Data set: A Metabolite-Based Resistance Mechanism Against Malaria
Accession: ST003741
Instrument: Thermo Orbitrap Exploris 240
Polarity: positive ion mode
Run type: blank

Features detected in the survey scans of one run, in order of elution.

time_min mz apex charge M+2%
7.77 233.078 8.9e4 - -
7.77 368.219 7.4e4 1 -
7.78 185.983 1.4e6 - -
7.78 277.104 8.6e4 1 -
7.85 184.985 7.7e5 - -
7.85 194.117 5.3e5 - -
7.85 64.016 3.0e5 - -
7.85 113.107 2.9e5 - -
7.85 88.075 2.2e5 - -
7.89 111.091 8.0e5 - -
7.89 118.086 3.9e5 - -
7.91 194.117 5.9e5 - -
7.97 74.096 3.3e6 - -
8.00 74.096 3.3e6 - -
8.03 118.086 4.0e5 - -
8.07 74.096 3.4e6 - -
8.12 185.983 1.6e6 - -
8.15 74.096 3.6e6 - -
8.17 226.012 7.6e4 - -
8.17 104.070 7.0e4 - -
8.18 113.107 3.2e5 - -
8.24 186.981 3.7e5 - -
8.27 184.985 8.8e5 - -
8.27 111.091 8.6e5 - -
8.29 130.159 5.0e5 - -
8.29 140.995 8.3e4 - -
8.32 88.075 2.4e5 - -
8.33 194.117 5.8e5 - -
8.37 118.086 3.6e5 - -
8.37 80.948 2.4e5 - -
8.37 174.956 8.2e4 - -
8.38 175.954 1.0e5 - -
8.38 216.981 8.3e4 - -
8.40 111.091 8.9e5 - -
8.40 273.167 6.5e4 - -
8.41 74.096 4.1e6 - -
8.41 80.948 3.1e5 - -
8.41 261.130 2.1e5 - -
8.41 82.945 1.2e5 - -
8.41 327.732 7.3e4 - -
8.44 90.976 1.7e5 - -
8.49 64.016 1.1e6 1 -
8.49 216.922 3.3e5 - -
8.49 173.078 2.9e5 1 -
8.49 218.919 1.3e5 - -
8.49 250.177 8.7e4 - -
8.49 352.245 7.6e4 1 -
8.49 368.219 7.2e4 - -
8.50 90.976 4.5e5 - -
8.50 305.148 3.5e5 1 39
8.50 217.104 3.1e5 1 -
8.50 146.165 2.6e5 - -
8.50 158.964 1.6e5 - -
8.50 352.897 1.3e5 - -
8.50 420.884 1.0e5 - -
8.50 209.170 8.3e4 - -
8.50 299.182 7.8e4 - -
8.50 488.871 7.6e4 - -
8.50 297.863 6.5e4 - -
8.52 226.951 7.7e5 1 -
8.52 362.926 2.0e5 - -
8.52 307.892 1.9e5 - -
8.52 203.223 1.8e5 - -
8.52 294.938 1.6e5 - -
8.52 430.913 1.5e5 - -
8.52 306.894 1.2e5 - -
8.52 498.900 1.0e5 - -
8.52 215.125 9.3e4 - -
8.52 443.866 8.2e4 - -
8.52 374.881 7.0e4 - -
8.54 74.096 4.3e6 - -
8.54 375.879 9.5e4 - -
8.54 242.925 8.3e4 - -
8.55 185.983 1.4e6 - -
8.55 132.102 2.6e5 - -
8.55 212.944 6.8e4 - -
8.55 112.095 6.5e4 - -
8.57 88.075 2.4e5 - -
8.58 74.096 4.4e6 - -
8.61 69.045 8.9e4 - -
8.63 185.983 1.5e6 - -
8.63 118.086 3.6e5 - -
8.64 74.096 4.8e6 - -
8.75 74.096 5.0e6 - -
8.75 118.086 3.6e5 - -
8.77 184.985 8.5e5 - -
8.77 130.159 5.1e5 - -
8.77 194.117 4.8e5 - -
8.84 74.096 5.1e6 - -
8.84 111.091 9.0e5 - -
8.87 111.091 8.8e5 - -
8.87 64.016 3.5e5 - -
8.87 129.102 1.9e5 1 -
8.87 139.988 9.1e4 - -
8.89 76.039 1.5e5 - -
9.00 115.123 3.5e5 - -
9.01 74.096 5.3e6 - -
9.01 194.117 4.6e5 - -
9.01 113.107 3.2e5 - -
9.01 76.039 1.6e5 - -
